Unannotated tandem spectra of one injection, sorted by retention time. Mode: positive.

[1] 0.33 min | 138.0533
83.0484 ; intensité 0.02 / 101.0584 ; intensité 0.02 / 111.0060 ; intensité 0.22 / 138.0540 ; intensité 1.00

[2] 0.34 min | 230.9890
114.0536 ; intensité 0.05 / 116.0696 ; intensité 0.27 / 142.0324 ; intensité 0.04 / 142.0856 ; intensité 0.18 / 143.0866 ; intensité 0.19 / 144.0897 ; intensité 0.06 / 150.0525 ; intensité 0.04 / 155.0054 ; intensité 0.04 / 158.9957 ; intensité 0.04 / 166.0476 ; intensité 0.05 / 170.0736 ; intensité 0.05 / 171.0811 ; intensité 0.04 / 172.0318 ; intensité 0.04 / 185.0899 ; intensité 0.09 / 186.1059 ; intensité 0.06 / 189.0040 ; intensité 0.09 / 198.0114 ; intensité 0.08 / 205.1056 ; intensité 0.05 / 209.0404 ; intensité 0.04 / 212.0094 ; intensité 0.19 / 213.0635 ; intensité 0.04 / 213.0887 ; intensité 0.06 / 221.0123 ; intensité 0.13 / 222.0007 ; intensité 0.04 / 224.0291 ; intensité 0.04 / 229.0865 ; intensité 0.06 / 229.1557 ; intensité 0.46 / 230.9873 ; intensité 1.00

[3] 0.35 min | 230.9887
110.0129 ; intensité 0.03 / 116.0703 ; intensité 0.13 / 124.9864 ; intensité 0.03 / 127.0298 ; intensité 0.03 / 134.0067 ; intensité 0.03 / 136.0482 ; intensité 0.03 / 142.0843 ; intensité 0.15 / 143.0892 ; intensité 0.10 / 153.0120 ; intensité 0.03 / 155.0119 ; intensité 0.03 / 167.1493 ; intensité 0.03 / 183.0526 ; intensité 0.03 / 184.0728 ; intensité 0.03 / 185.0934 ; intensité 0.05 / 189.0023 ; intensité 0.08 / 189.0412 ; intensité 0.03 / 189.1064 ; intensité 0.03 / 191.0069 ; intensité 0.05 / 196.0148 ; intensité 0.03 / 201.0267 ; intensité 0.04 / 205.1090 ; intensité 0.03 / 209.0475 ; intensité 0.03 / 212.0090 ; intensité 0.17 / 221.0129 ; intensité 0.16 / 223.1216 ; intensité 0.03 / 227.0617 ; intensité 0.03 / 229.1523 ; intensité 0.53 / 230.9868 ; intensité 1.00

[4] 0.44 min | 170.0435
84.0424 ; intensité 0.09 / 84.9594 ; intensité 0.07 / 96.0438 ; intensité 0.05 / 101.0469 ; intensité 0.09 / 102.0538 ; intensité 0.12 / 114.0531 ; intensité 0.13 / 123.9621 ; intensité 0.05 / 139.0648 ; intensité 0.10 / 141.8391 ; intensité 0.05 / 142.0495 ; intensité 0.97 / 145.0427 ; intensité 0.09 / 152.0321 ; intensité 0.12 / 160.1904 ; intensité 0.05 / 170.0452 ; intensité 1.00

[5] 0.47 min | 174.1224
110.0911 ; intensité 0.03 / 113.0630 ; intensité 0.03 / 116.0678 ; intensité 0.03 / 118.9826 ; intensité 0.05 / 128.0099 ; intensité 0.05 / 129.0202 ; intensité 0.02 / 130.0475 ; intensité 0.02 / 130.0904 ; intensité 0.05 / 132.0014 ; intensité 0.02 / 139.0016 ; intensité 0.02 / 139.0387 ; intensité 0.04 / 147.0239 ; intensité 0.02 / 148.0156 ; intensité 0.03 / 150.0099 ; intensité 0.06 / 155.9538 ; intensité 0.03 / 157.0117 ; intensité 0.03 / 157.1078 ; intensité 0.03 / 158.0853 ; intensité 0.05 / 158.1294 ; intensité 0.04 / 158.9754 ; intensité 0.02 / 159.0616 ; intensité 0.02 / 161.0492 ; intensité 0.04 / 163.9608 ; intensité 0.04 / 174.1232 ; intensité 1.00

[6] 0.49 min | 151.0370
110.0070 ; intensité 0.07 / 114.0622 ; intensité 0.11 / 123.0429 ; intensité 0.25 / 127.0083 ; intensité 0.06 / 127.9993 ; intensité 0.06 / 128.0182 ; intensité 0.16 / 131.0232 ; intensité 0.08 / 132.0015 ; intensité 0.12 / 134.9409 ; intensité 0.09 / 140.9878 ; intensité 0.07 / 146.0255 ; intensité 0.13 / 151.0394 ; intensité 1.00

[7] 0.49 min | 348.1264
98.9732 ; intensité 0.07 / 111.0393 ; intensité 0.05 / 120.0131 ; intensité 0.07 / 121.0265 ; intensité 0.48 / 123.0460 ; intensité 0.09 / 136.0627 ; intensité 0.10 / 138.0355 ; intensité 0.05 / 145.0447 ; intensité 0.05 / 146.0127 ; intensité 0.05 / 149.0602 ; intensité 0.06 / 151.0379 ; intensité 1.00 / 151.0961 ; intensité 0.06 / 158.9027 ; intensité 0.05 / 173.0950 ; intensité 0.06 / 193.0413 ; intensité 0.06 / 215.0228 ; intensité 0.05 / 220.1211 ; intensité 0.07 / 227.0896 ; intensité 0.11 / 240.9834 ; intensité 0.05 / 248.9764 ; intensité 0.05 / 266.0499 ; intensité 0.07 / 269.0085 ; intensité 0.06 / 275.2536 ; intensité 0.08 / 299.3227 ; intensité 0.05 / 311.0734 ; intensité 0.06 / 346.1451 ; intensité 0.05 / 346.1679 ; intensité 0.08 / 348.1316 ; intensité 0.09

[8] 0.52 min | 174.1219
85.9644 ; intensité 0.06 / 88.0109 ; intensité 0.09 / 98.9735 ; intensité 0.10 / 101.0064 ; intensité 0.11 / 103.0628 ; intensité 0.08 / 104.0654 ; intensité 0.07 / 106.9918 ; intensité 0.06 / 119.0154 ; intensité 0.08 / 128.0144 ; intensité 0.07 / 128.9810 ; intensité 0.09 / 131.9303 ; intensité 0.07 / 148.0367 ; intensité 0.09 / 156.1330 ; intensité 0.03 / 157.0195 ; intensité 0.09 / 157.0805 ; intensité 0.07 / 158.0004 ; intensité 0.14 / 161.0557 ; intensité 0.20 / 162.0350 ; intensité 0.09 / 170.9254 ; intensité 0.06 / 171.0420 ; intensité 0.13 / 174.1222 ; intensité 1.00

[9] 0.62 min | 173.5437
85.0051 ; intensité 0.03 / 88.0415 ; intensité 0.03 / 97.0239 ; intensité 0.03 / 98.9746 ; intensité 0.06 / 100.0721 ; intensité 0.03 / 110.0119 ; intensité 0.05 / 118.0285 ; intensité 0.05 / 128.0227 ; intensité 0.03 / 132.0018 ; intensité 0.02 / 133.0227 ; intensité 0.04 / 134.0952 ; intensité 0.03 / 137.0069 ; intensité 0.04 / 137.0294 ; intensité 0.03 / 142.9890 ; intensité 0.04 / 148.0365 ; intensité 0.04 / 153.0040 ; intensité 0.03 / 157.0397 ; intensité 0.03 / 158.0605 ; intensité 0.02 / 161.0092 ; intensité 0.02 / 162.0398 ; intensité 0.26 / 163.0400 ; intensité 0.03 / 167.1815 ; intensité 0.03 / 169.0152 ; intensité 0.04 / 170.9983 ; intensité 0.04 / 171.0104 ; intensité 0.05 / 171.0413 ; intensité 1.00 / 171.2012 ; intensité 0.04 / 172.0417 ; intensité 0.09

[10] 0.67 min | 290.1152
97.0253 ; intensité 0.03 / 127.0362 ; intensité 0.03 / 141.0095 ; intensité 0.11 / 141.0974 ; intensité 0.03 / 142.0145 ; intensité 0.03 / 142.0834 ; intensité 0.09 / 143.0882 ; intensité 0.04 / 143.1158 ; intensité 0.03 / 158.1188 ; intensité 0.03 / 166.9884 ; intensité 0.05 / 168.0548 ; intensité 0.05 / 184.9996 ; intensité 0.07 / 185.0600 ; intensité 0.07 / 188.0848 ; intensité 0.04 / 200.0347 ; intensité 0.06 / 200.0840 ; intensité 1.00 / 201.0930 ; intensité 0.08 / 203.0482 ; intensité 0.07 / 205.0193 ; intensité 0.03 / 232.0802 ; intensité 0.12 / 243.0989 ; intensité 0.04 / 244.0719 ; intensité 0.14 / 246.1259 ; intensité 0.03 / 274.0896 ; intensité 0.24 / 275.0990 ; intensité 0.06 / 287.0380 ; intensité 0.03 / 288.0879 ; intensité 0.04 / 290.1148 ; intensité 0.89

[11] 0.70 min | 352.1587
86.0600 ; intensité 0.17 / 87.0412 ; intensité 0.04 / 99.0448 ; intensité 0.05 / 104.0656 ; intensité 0.04 / 128.0677 ; intensité 0.09 / 145.0500 ; intensité 0.03 / 160.0744 ; intensité 0.06 / 162.0216 ; intensité 0.02 / 178.0503 ; intensité 0.04 / 192.0115 ; intensité 0.02 / 195.0844 ; intensité 0.02 / 201.0061 ; intensité 0.02 / 230.1008 ; intensité 0.07 / 248.0564 ; intensité 0.03 / 248.1133 ; intensité 0.37 / 249.1048 ; intensité 0.04 / 263.0522 ; intensité 0.04 / 266.1213 ; intensité 0.19 / 268.1282 ; intensité 0.03 / 282.0359 ; intensité 0.02 / 304.0286 ; intensité 0.03 / 307.0509 ; intensité 0.03 / 310.1381 ; intensité 0.03 / 316.9081 ; intensité 0.03 / 322.1230 ; intensité 0.03 / 328.0166 ; intensité 0.02 / 334.1510 ; intensité 0.02 / 352.1580 ; intensité 1.00

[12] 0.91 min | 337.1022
114.0547 ; intensité 0.06 / 116.0693 ; intensité 0.07 / 120.0808 ; intensité 0.07 / 128.0165 ; intensité 0.08 / 148.0359 ; intensité 0.08 / 160.0558 ; intensité 0.06 / 162.9945 ; intensité 0.13 / 173.0462 ; intensité 0.14 / 174.0124 ; intensité 0.08 / 182.9910 ; intensité 0.07 / 185.0616 ; intensité 0.08 / 194.9592 ; intensité 0.08 / 198.0181 ; intensité 0.06 / 210.9185 ; intensité 0.06 / 220.0282 ; intensité 0.06 / 231.0934 ; intensité 0.06 / 237.0310 ; intensité 0.09 / 257.0547 ; intensité 0.06 / 264.9025 ; intensité 0.07 / 273.8616 ; intensité 0.07 / 289.1618 ; intensité 0.06 / 292.0744 ; intensité 0.09 / 297.9160 ; intensité 0.07 / 300.1031 ; intensité 0.06 / 312.8996 ; intensité 0.08 / 312.9261 ; intensité 0.06 / 314.9055 ; intensité 0.10 / 337.1049 ; intensité 1.00

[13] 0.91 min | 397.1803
117.0670 ; intensité 0.06 / 119.0480 ; intensité 0.06 / 123.0782 ; intensité 0.05 / 139.0392 ; intensité 0.05 / 170.0563 ; intensité 0.06 / 176.0296 ; intensité 0.07 / 196.9796 ; intensité 0.06 / 203.0550 ; intensité 0.05 / 233.0107 ; intensité 0.06 / 236.0682 ; intensité 0.08 / 238.7764 ; intensité 0.05 / 249.0258 ; intensité 0.05 / 250.1216 ; intensité 0.07 / 261.0808 ; intensité 0.07 / 267.1027 ; intensité 0.05 / 274.9931 ; intensité 0.07 / 293.0558 ; intensité 0.08 / 299.0414 ; intensité 0.08 / 317.0582 ; intensité 0.05 / 329.0178 ; intensité 0.05 / 337.1235 ; intensité 0.06 / 355.0512 ; intensité 0.05 / 357.0216 ; intensité 0.07 / 378.2086 ; intensité 0.05 / 383.0854 ; intensité 0.05 / 386.8956 ; intensité 0.05 / 395.2083 ; intensité 0.11 / 397.1775 ; intensité 1.00

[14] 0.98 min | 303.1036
131.0443 ; intensité 0.05 / 133.0631 ; intensité 0.05 / 144.0848 ; intensité 0.09 / 160.0046 ; intensité 0.05 / 182.9805 ; intensité 0.06 / 184.0735 ; intensité 0.06 / 203.0616 ; intensité 0.05 / 210.0923 ; intensité 0.12 / 212.9202 ; intensité 0.05 / 213.0487 ; intensité 0.09 / 218.9830 ; intensité 0.06 / 220.9402 ; intensité 0.08 / 229.0487 ; intensité 0.05 / 240.0299 ; intensité 0.07 / 245.8960 ; intensité 0.05 / 246.9864 ; intensité 0.08 / 248.9904 ; intensité 0.06 / 259.0933 ; intensité 0.27 / 274.9350 ; intensité 0.05 / 275.1006 ; intensité 0.10 / 277.0026 ; intensité 0.06 / 292.0471 ; intensité 0.08 / 293.0259 ; intensité 0.07 / 293.0712 ; intensité 0.07 / 299.1172 ; intensité 0.09 / 301.1037 ; intensité 0.05 / 301.1277 ; intensité 0.09 / 303.1013 ; intensité 1.00

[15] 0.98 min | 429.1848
121.0602 ; intensité 0.24 / 130.0554 ; intensité 0.09 / 138.0860 ; intensité 0.14 / 141.9376 ; intensité 0.09 / 146.0526 ; intensité 0.11 / 153.0738 ; intensité 0.08 / 159.0007 ; intensité 0.08 / 172.1336 ; intensité 0.07 / 178.0594 ; intensité 0.07 / 221.1274 ; intensité 0.12 / 223.1424 ; intensité 0.10 / 244.0910 ; intensité 0.10 / 250.1048 ; intensité 0.18 / 253.0104 ; intensité 0.09 / 267.1323 ; intensité 0.53 / 268.1328 ; intensité 0.07 / 278.0438 ; intensité 0.07 / 289.0905 ; intensité 0.12 / 298.0670 ; intensité 0.09 / 307.0990 ; intensité 0.09 / 330.9146 ; intensité 0.11 / 341.0530 ; intensité 0.07 / 351.0315 ; intensité 0.08 / 370.8904 ; intensité 0.09 / 382.2059 ; intensité 0.07 / 410.0300 ; intensité 0.07 / 427.0874 ; intensité 0.12 / 429.1886 ; intensité 1.00

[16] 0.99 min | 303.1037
91.0546 ; intensité 0.08 / 110.9830 ; intensité 0.06 / 116.9317 ; intensité 0.06 / 121.0245 ; intensité 0.07 / 137.0533 ; intensité 0.08 / 158.0164 ; intensité 0.07 / 175.0471 ; intensité 0.06 / 188.0303 ; intensité 0.06 / 191.0589 ; intensité 0.06 / 192.9827 ; intensité 0.12 / 198.0632 ; intensité 0.07 / 198.0964 ; intensité 0.12 / 205.0947 ; intensité 0.08 / 213.0527 ; intensité 0.06 / 225.0871 ; intensité 0.08 / 229.0493 ; intensité 0.09 / 243.1001 ; intensité 0.07 / 249.0673 ; intensité 0.06 / 251.0864 ; intensité 0.06 / 259.0948 ; intensité 0.41 / 260.0904 ; intensité 0.08 / 263.9067 ; intensité 0.08 / 276.1089 ; intensité 0.08 / 281.0403 ; intensité 0.08 / 285.0688 ; intensité 0.07 / 285.1070 ; intensité 0.07 / 296.0069 ; intensité 0.06 / 303.1016 ; intensité 1.00

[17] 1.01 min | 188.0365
84.9600 ; intensité 0.03 / 86.0922 ; intensité 0.05 / 96.0438 ; intensité 0.03 / 110.9774 ; intensité 0.03 / 113.9594 ; intensité 0.03 / 126.9852 ; intensité 0.03 / 128.9459 ; intensité 0.02 / 139.0380 ; intensité 0.03 / 142.0544 ; intensité 0.05 / 144.0665 ; intensité 0.03 / 144.9811 ; intensité 0.05 / 149.0293 ; intensité 0.05 / 159.9673 ; intensité 0.06 / 162.0171 ; intensité 0.05 / 163.9432 ; intensité 0.05 / 169.0448 ; intensité 0.04 / 170.0251 ; intensité 0.12 / 171.0184 ; intensité 0.09 / 181.9471 ; intensité 0.11 / 181.9814 ; intensité 0.04 / 185.9345 ; intensité 0.03 / 188.0359 ; intensité 1.00

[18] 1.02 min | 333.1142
85.0265 ; intensité 0.31 / 98.0556 ; intensité 0.10 / 105.0295 ; intensité 0.10 / 121.0279 ; intensité 0.27 / 125.0168 ; intensité 0.14 / 127.0387 ; intensité 0.09 / 129.0719 ; intensité 0.11 / 149.0588 ; intensité 0.57 / 152.0771 ; intensité 0.10 / 171.0640 ; intensité 0.16 / 174.0799 ; intensité 0.11 / 182.0056 ; intensité 0.11 / 199.0477 ; intensité 0.16 / 200.9985 ; intensité 0.08 / 203.0501 ; intensité 0.08 / 208.0794 ; intensité 0.07 / 212.9881 ; intensité 0.08 / 220.0581 ; intensité 0.10 / 233.0949 ; intensité 0.09 / 251.0686 ; intensité 0.13 / 271.0361 ; intensité 0.07 / 271.0709 ; intensité 0.07 / 275.0872 ; intensité 0.09 / 276.9023 ; intensité 0.10 / 278.1245 ; intensité 0.12 / 315.0360 ; intensité 0.08 / 317.9230 ; intensité 0.08 / 333.1119 ; intensité 1.00

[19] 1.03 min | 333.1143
81.0346 ; intensité 0.06 / 84.0447 ; intensité 0.06 / 104.0804 ; intensité 0.05 / 105.0322 ; intensité 0.09 / 107.0490 ; intensité 0.06 / 120.9807 ; intensité 0.05 / 121.0272 ; intensité 1.00 / 122.0308 ; intensité 0.06 / 132.9607 ; intensité 0.06 / 137.0211 ; intensité 0.18 / 147.1199 ; intensité 0.07 / 149.0574 ; intensité 0.31 / 153.0155 ; intensité 0.06 / 155.0316 ; intensité 0.23 / 171.0586 ; intensité 0.06 / 186.0363 ; intensité 0.06 / 200.9343 ; intensité 0.07 / 210.9879 ; intensité 0.06 / 238.0693 ; intensité 0.06 / 247.0403 ; intensité 0.05 / 248.0004 ; intensité 0.07 / 281.0260 ; intensité 0.09 / 287.1078 ; intensité 0.06 / 297.0338 ; intensité 0.08 / 310.0789 ; intensité 0.07 / 322.6765 ; intensité 0.06 / 331.0313 ; intensité 0.07 / 333.1136 ; intensité 0.30

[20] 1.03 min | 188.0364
86.0937 ; intensité 0.12 / 128.9470 ; intensité 0.04 / 128.9699 ; intensité 0.05 / 131.0490 ; intensité 0.07 / 137.0231 ; intensité 0.29 / 143.9960 ; intensité 0.06 / 153.1125 ; intensité 0.08 / 157.0204 ; intensité 0.11 / 165.9765 ; intensité 0.05 / 170.0250 ; intensité 0.09 / 188.0347 ; intensité 1.00

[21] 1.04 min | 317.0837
99.9881 ; intensité 0.05 / 125.0187 ; intensité 0.06 / 137.0228 ; intensité 0.36 / 142.9545 ; intensité 0.04 / 149.0602 ; intensité 0.19 / 155.0319 ; intensité 0.28 / 155.1091 ; intensité 0.04 / 171.0830 ; intensité 0.05 / 182.0671 ; intensité 0.05 / 198.0614 ; intensité 0.05 / 205.0501 ; intensité 0.05 / 210.9240 ; intensité 0.05 / 217.9590 ; intensité 0.04 / 234.0444 ; intensité 0.05 / 243.0750 ; intensité 0.05 / 256.0600 ; intensité 0.08 / 263.9025 ; intensité 0.04 / 268.0534 ; intensité 0.04 / 282.1556 ; intensité 0.05 / 283.9856 ; intensité 0.06 / 295.0708 ; intensité 0.05 / 296.9270 ; intensité 0.05 / 297.9278 ; intensité 0.04 / 301.9941 ; intensité 0.05 / 302.9639 ; intensité 0.05 / 309.1404 ; intensité 0.06 / 315.1412 ; intensité 0.04 / 317.0837 ; intensité 1.00

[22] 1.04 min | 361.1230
85.0269 ; intensité 0.05 / 95.0228 ; intensité 0.30 / 97.0245 ; intensité 0.05 / 111.0610 ; intensité 0.08 / 112.0752 ; intensité 0.05 / 113.0313 ; intensité 0.25 / 121.0305 ; intensité 0.05 / 127.0379 ; intensité 0.07 / 157.0210 ; intensité 0.05 / 181.0439 ; intensité 0.05 / 184.0964 ; intensité 0.05 / 187.1538 ; intensité 0.06 / 189.0323 ; intensité 0.04 / 199.1023 ; intensité 0.22 / 225.0011 ; intensité 0.07 / 230.0709 ; intensité 0.05 / 239.0658 ; intensité 1.00 / 240.0759 ; intensité 0.04 / 241.0679 ; intensité 0.09 / 248.0223 ; intensité 0.05 / 256.0944 ; intensité 0.07 / 257.0783 ; intensité 0.15 / 269.0351 ; intensité 0.05 / 284.0189 ; intensité 0.04 / 322.7763 ; intensité 0.07 / 327.0779 ; intensité 0.10 / 339.0395 ; intensité 0.04 / 361.1222 ; intensité 0.34

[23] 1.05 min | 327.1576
99.0405 ; intensité 0.14 / 120.0425 ; intensité 0.27 / 145.0523 ; intensité 0.23 / 149.0915 ; intensité 0.13 / 165.0759 ; intensité 0.13 / 171.0295 ; intensité 0.12 / 189.0856 ; intensité 0.10 / 200.9965 ; intensité 0.13 / 203.0287 ; intensité 0.14 / 211.0188 ; intensité 0.10 / 215.0237 ; intensité 0.14 / 215.0695 ; intensité 0.17 / 219.0740 ; intensité 0.10 / 239.0689 ; intensité 0.17 / 240.0659 ; intensité 0.12 / 241.0467 ; intensité 0.11 / 248.1085 ; intensité 0.10 / 249.1804 ; intensité 0.16 / 253.0835 ; intensité 0.11 / 255.0642 ; intensité 0.15 / 259.0992 ; intensité 0.15 / 264.0908 ; intensité 0.13 / 271.0905 ; intensité 0.14 / 272.1017 ; intensité 0.10 / 277.0388 ; intensité 0.11 / 281.0591 ; intensité 0.10 / 297.1064 ; intensité 0.20 / 327.1602 ; intensité 1.00

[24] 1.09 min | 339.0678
81.0354 ; intensité 0.08 / 85.0284 ; intensité 0.14 / 101.0552 ; intensité 0.12 / 137.0210 ; intensité 0.09 / 145.0461 ; intensité 0.18 / 145.0843 ; intensité 0.17 / 146.0129 ; intensité 0.09 / 155.0343 ; intensité 0.09 / 158.9937 ; intensité 0.10 / 163.1004 ; intensité 0.19 / 170.9947 ; intensité 0.09 / 177.0054 ; intensité 0.09 / 192.9677 ; intensité 0.10 / 204.0217 ; intensité 0.09 / 207.0834 ; intensité 0.10 / 207.1154 ; intensité 0.08 / 219.0276 ; intensité 0.09 / 247.0568 ; intensité 0.13 / 260.1399 ; intensité 0.09 / 263.0704 ; intensité 0.10 / 271.0103 ; intensité 0.19 / 291.0779 ; intensité 0.11 / 315.7090 ; intensité 0.10 / 322.1127 ; intensité 0.08 / 323.0281 ; intensité 0.10 / 337.0405 ; intensité 0.10 / 337.1050 ; intensité 0.92 / 339.0670 ; intensité 1.00

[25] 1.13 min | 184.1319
77.0011 ; intensité 0.06 / 90.9488 ; intensité 0.10 / 95.0472 ; intensité 0.04 / 97.9668 ; intensité 0.20 / 113.9644 ; intensité 0.14 / 114.9565 ; intensité 0.07 / 115.9746 ; intensité 0.13 / 116.0702 ; intensité 0.62 / 132.9738 ; intensité 0.05 / 137.9612 ; intensité 0.05 / 141.9323 ; intensité 0.06 / 141.9579 ; intensité 0.10 / 156.9738 ; intensité 0.06 / 159.9668 ; intensité 0.49 / 160.9657 ; intensité 0.06 / 170.0352 ; intensité 0.07 / 177.9754 ; intensité 0.09 / 181.0458 ; intensité 0.10 / 184.1287 ; intensité 1.00

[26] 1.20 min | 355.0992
113.0639 ; intensité 0.08 / 119.0442 ; intensité 0.10 / 120.0474 ; intensité 0.11 / 121.0698 ; intensité 0.12 / 146.9932 ; intensité 0.10 / 147.0411 ; intensité 0.44 / 157.1204 ; intensité 0.14 / 158.0850 ; intensité 0.09 / 163.0369 ; intensité 0.12 / 175.0757 ; intensité 0.11 / 187.1044 ; intensité 0.08 / 192.0415 ; intensité 0.13 / 223.0986 ; intensité 0.10 / 249.0770 ; intensité 0.08 / 251.9468 ; intensité 0.08 / 253.0867 ; intensité 0.12 / 261.0410 ; intensité 0.13 / 263.0698 ; intensité 0.08 / 275.0431 ; intensité 0.10 / 288.0813 ; intensité 0.09 / 289.0493 ; intensité 0.10 / 301.0340 ; intensité 0.11 / 324.8931 ; intensité 0.16 / 340.0900 ; intensité 0.09 / 353.0767 ; intensité 0.16 / 353.1393 ; intensité 0.09 / 353.1573 ; intensité 0.10 / 355.0977 ; intensité 1.00

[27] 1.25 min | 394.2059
128.1071 ; intensité 0.04 / 146.1163 ; intensité 0.04 / 147.0418 ; intensité 0.06 / 171.0636 ; intensité 0.04 / 188.1248 ; intensité 0.02 / 215.1202 ; intensité 0.02 / 232.0971 ; intensité 0.02 / 234.0737 ; intensité 0.13 / 235.0759 ; intensité 0.02 / 246.0751 ; intensité 0.02 / 248.1493 ; intensité 0.07 / 290.1600 ; intensité 0.09 / 291.1635 ; intensité 0.02 / 308.1693 ; intensité 0.78 / 309.1717 ; intensité 0.11 / 394.2057 ; intensité 1.00

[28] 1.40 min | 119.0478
78.9818 ; intensité 0.09 / 91.0534 ; intensité 0.03 / 100.1108 ; intensité 0.06 / 119.0482 ; intensité 1.00

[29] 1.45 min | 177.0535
85.0642 ; intensité 0.09 / 89.0391 ; intensité 0.08 / 93.0684 ; intensité 0.07 / 105.0685 ; intensité 0.13 / 117.0300 ; intensité 0.08 / 126.0042 ; intensité 0.07 / 131.9995 ; intensité 0.08 / 133.0422 ; intensité 0.10 / 133.0688 ; intensité 0.08 / 134.0065 ; intensité 0.08 / 145.0270 ; intensité 0.46 / 145.0964 ; intensité 0.05 / 145.1360 ; intensité 0.08 / 149.0562 ; intensité 0.15 / 150.0136 ; intensité 0.14 / 151.0672 ; intensité 0.10 / 153.0313 ; intensité 0.14 / 156.0742 ; intensité 0.08 / 157.9999 ; intensité 0.10 / 159.0384 ; intensité 0.09 / 168.1969 ; intensité 0.06 / 177.0514 ; intensité 1.00

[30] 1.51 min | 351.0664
105.0312 ; intensité 0.14 / 113.0284 ; intensité 0.18 / 121.0654 ; intensité 0.18 / 126.0246 ; intensité 0.14 / 127.0282 ; intensité 0.12 / 147.0399 ; intensité 0.48 / 148.0442 ; intensité 0.14 / 148.0780 ; intensité 0.17 / 152.0134 ; intensité 0.13 / 175.1159 ; intensité 0.14 / 190.0776 ; intensité 0.20 / 194.0884 ; intensité 0.13 / 210.1249 ; intensité 0.17 / 212.0549 ; intensité 0.15 / 214.8451 ; intensité 0.18 / 226.0461 ; intensité 0.17 / 232.1257 ; intensité 0.13 / 237.0262 ; intensité 0.13 / 242.0412 ; intensité 0.14 / 252.1146 ; intensité 0.14 / 263.0266 ; intensité 0.15 / 275.0549 ; intensité 0.14 / 297.1032 ; intensité 0.19 / 316.0618 ; intensité 0.15 / 333.1089 ; intensité 0.15 / 337.0770 ; intensité 0.13 / 338.3418 ; intensité 0.14 / 351.0677 ; intensité 1.00

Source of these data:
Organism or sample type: Citrus sinensis
Instrument: maXis 4G
Preparation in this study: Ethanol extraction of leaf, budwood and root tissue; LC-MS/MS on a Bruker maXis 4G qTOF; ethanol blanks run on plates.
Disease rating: 3
Extract: ethanol
Setting: orchard grove
Material: Budwood
Strain: Valencia scion
Genotype: rootstock Swingle
Data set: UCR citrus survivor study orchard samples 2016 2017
